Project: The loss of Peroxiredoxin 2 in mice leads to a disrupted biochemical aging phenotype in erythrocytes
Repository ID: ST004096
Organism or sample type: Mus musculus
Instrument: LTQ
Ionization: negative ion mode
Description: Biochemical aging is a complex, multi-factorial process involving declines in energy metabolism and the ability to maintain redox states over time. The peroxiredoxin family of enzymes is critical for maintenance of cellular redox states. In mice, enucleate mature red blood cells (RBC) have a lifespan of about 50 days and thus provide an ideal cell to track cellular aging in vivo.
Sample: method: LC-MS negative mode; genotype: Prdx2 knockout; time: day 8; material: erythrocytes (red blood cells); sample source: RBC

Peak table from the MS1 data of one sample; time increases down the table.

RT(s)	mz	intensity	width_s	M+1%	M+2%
332	777.7	7.0e3	5	-	-
332	857.9	6.8e3	4	-	-
332	709.2	6.1e3	5	-	-
332	710.5	5.4e3	8	-	-
332	496.2	5.4e3	4	-	-
332	651.7	4.9e3	5	-	-
332	554.3	4.9e3	3	-	-
332	639.7	4.9e3	9	-	-
332	678.9	4.8e3	3	-	-
332	708.0	4.7e3	3	-	-
332	391.5	3.9e3	3	-	-
332	769.2	3.5e3	2	-	-
332	673.5	3.2e3	3	-	-
332	452.4	3.1e3	5	-	-
332	542.8	2.9e3	4	-	-
332	812.3	2.9e3	5	-	-
332	566.6	2.8e3	4	-	-
333	155.1	1.1e4	4	-	-
333	383.4	9.3e3	3	-	-
333	847.2	8.1e3	5	-	-
333	870.1	7.7e3	5	83	-
333	386.5	7.7e3	10	-	-
333	667.8	7.3e3	4	-	-
333	888.6	5.5e3	3	-	-
333	869.2	5.5e3	8	-	-
333	426.4	4.7e3	4	-	-
333	433.6	4.0e3	5	-	-
333	756.6	3.8e3	5	-	-
333	648.1	1.2e4	5	-	-
333	395.4	8.4e3	11	-	-
333	305.5	5.2e3	4	-	-
333	587.4	4.8e3	3	-	-
333	203.2	4.1e3	9	-	-
333	630.5	3.0e3	4	-	-
333	681.7	2.5e3	3	-	-
333	682.7	2.4e3	3	-	-
333	810.0	9.7e3	5	-	-
333	372.3	9.6e3	3	-	-
333	860.2	9.4e3	8	-	-
333	644.6	8.3e3	6	-	-
333	108.0	7.7e3	5	-	-
333	561.6	7.5e3	9	-	-
333	889.2	7.3e3	5	-	-
333	427.3	6.9e3	4	-	-
333	619.6	6.6e3	7	-	-
333	393.5	5.8e3	3	-	-
333	350.3	4.6e3	4	-	-
333	458.7	4.3e3	3	-	-
333	428.5	3.8e3	3	-	-
333	748.5	3.6e3	3	-	-
334	868.1	1.1e4	9	-	-
334	208.2	9.8e3	5	-	-
334	659.4	8.2e3	4	-	-
334	723.4	4.5e3	3	-	-
334	467.2	4.5e3	2	-	-
334	656.5	4.4e3	2	-	-
334	384.4	4.2e3	3	-	-
334	468.4	4.1e3	4	-	-
334	290.7	3.9e3	2	-	-
334	624.6	3.7e3	3	-	-
334	491.5	3.6e3	4	-	-
334	862.0	1.1e4	5	41	-
334	791.6	1.0e4	4	-	-
334	419.7	9.3e3	6	-	-
334	793.5	9.1e3	3	-	-
334	592.6	8.7e3	6	-	-
334	424.5	6.9e3	4	-	-
334	570.1	6.3e3	11	-	-
334	485.3	5.2e3	3	-	-
334	732.5	5.1e3	2	-	-
334	696.5	3.8e3	5	-	-
334	216.2	3.0e3	3	-	-
335	295.4	1.1e4	3	-	-
335	519.6	8.6e3	13	-	-
335	607.6	8.5e3	2	-	-
335	131.2	7.5e3	14	-	-
335	391.9	7.0e3	3	-	-
335	471.2	5.9e3	3	-	-
335	120.3	5.6e3	3	-	-
335	811.4	5.5e3	9	-	-
335	194.2	5.4e3	3	-	-
335	496.5	5.3e3	5	-	-
335	162.2	5.1e3	11	-	-
335	324.0	4.8e3	3	-	-
335	453.4	4.4e3	2	-	-
335	370.4	3.7e3	4	-	-
335	388.3	3.7e3	3	-	-
335	654.0	1.3e4	2	-	-
335	861.0	1.2e4	2	-	-
335	751.6	1.0e4	2	-	-
335	312.4	1.0e4	7	-	-
335	662.8	9.5e3	3	-	-
335	499.5	8.5e3	3	-	-
335	905.3	6.4e3	4	-	-
335	454.9	5.1e3	2	-	-
335	691.7	5.1e3	2	-	-
335	610.6	4.8e3	2	-	-
335	210.2	4.7e3	7	-	-
335	804.4	4.6e3	5	-	-
335	666.0	3.9e3	2	-	-
335	840.1	2.4e3	3	-	-
335	420.8	8.0e3	5	-	-
335	505.6	7.4e3	4	-	-
335	883.1	6.9e3	8	-	-
335	464.3	6.8e3	10	-	-
335	437.4	6.7e3	2	-	-
335	197.1	6.5e3	7	-	-
335	296.4	6.4e3	2	-	-
335	523.6	5.8e3	5	-	-
335	148.2	5.6e3	3	-	-
335	553.5	4.8e3	4	-	-
335	414.4	4.8e3	11	-	-
335	689.8	4.4e3	2	-	-
335	854.5	2.9e3	2	-	-
336	398.5	1.1e4	8	-	-
336	593.8	9.1e3	5	-	-
336	618.4	8.7e3	8	-	-
336	652.6	7.7e3	7	-	-
336	871.4	5.1e3	2	-	-
336	493.5	4.4e3	11	-	-
336	193.2	4.2e3	4	-	-
336	582.6	4.1e3	9	-	-
336	497.2	3.5e3	5	-	-
336	645.6	9.3e3	2	-	-
336	824.4	5.6e3	3	-	-
336	118.2	4.4e3	11	-	-
337	170.6	1.1e4	3	-	-
337	454.4	9.7e3	2	-	-
337	763.8	9.4e3	2	-	-
337	174.2	7.0e3	6	-	-
337	554.4	5.8e3	3	-	-
337	677.3	5.7e3	2	48	-
337	863.4	5.6e3	2	-	-
337	306.4	5.1e3	3	-	-
337	436.3	4.4e3	2	-	-
337	198.2	1.2e4	3	-	-
337	273.4	1.1e4	2	-	-
337	419.3	1.1e4	19	-	-
337	842.1	1.0e4	5	-	-
337	708.9	1.0e4	4	-	-
337	358.3	1.0e4	3	-	-
337	700.0	9.9e3	3	-	-
337	858.3	9.7e3	5	-	-
337	127.2	8.9e3	4	-	-
337	787.6	8.4e3	4	-	-
337	526.3	8.4e3	3	-	-
337	176.1	7.5e3	6	-	-
337	338.3	6.8e3	3	-	-
337	856.2	6.0e3	6	-	-
337	247.2	3.7e3	5	-	-
337	485.8	1.2e4	2	-	-
337	182.3	1.0e4	7	-	-
337	882.3	9.3e3	3	-	-
337	100.2	8.7e3	4	-	-
337	275.1	7.7e3	3	-	-
337	550.4	7.4e3	4	-	-
337	812.5	7.4e3	4	44	-
337	280.4	7.3e3	5	-	-
338	856.6	1.2e4	3	-	-
338	155.2	1.2e4	7	-	-
338	400.3	1.2e4	2	-	-
338	167.2	1.1e4	2	-	-
338	482.5	1.1e4	2	-	-
338	483.5	1.0e4	3	-	-
338	837.1	1.0e4	12	-	-
338	337.3	1.0e4	3	-	-
338	585.2	9.7e3	3	-	-
338	147.1	9.7e3	4	-	-
338	408.1	9.6e3	5	-	-
338	201.3	9.6e3	4	-	-
338	684.7	8.6e3	3	-	-
338	749.6	8.2e3	5	-	-
338	356.3	7.8e3	2	-	-
338	484.9	7.2e3	3	-	-
338	540.2	7.0e3	3	-	-
338	264.3	7.0e3	2	-	-
338	756.9	6.8e3	2	-	-
338	586.4	6.8e3	5	-	-
338	217.3	6.6e3	3	-	-
338	466.1	5.0e3	5	-	-
338	610.6	3.9e3	3	-	-
338	134.2	1.2e4	51	-	-
338	721.5	1.1e4	4	-	-
338	555.3	1.1e4	3	-	-
338	886.5	1.0e4	3	-	-
338	596.1	9.2e3	4	-	-
338	114.1	7.1e3	10	-	-
338	902.5	6.7e3	2	-	-
338	470.9	6.1e3	2	-	-
338	935.9	4.3e3	4	-	-
339	177.1	1.1e4	1	-	-
339	296.4	1.1e4	3	-	-
339	116.3	8.7e3	4	-	-
339	731.6	7.5e3	9	-	-
339	238.3	7.3e3	2	-	-
339	534.2	6.0e3	4	-	-
339	680.4	5.5e3	5	-	-
339	456.3	5.3e3	2	-	-
339	111.1	5.1e3	3	-	-
339	579.9	5.1e3	2	-	-
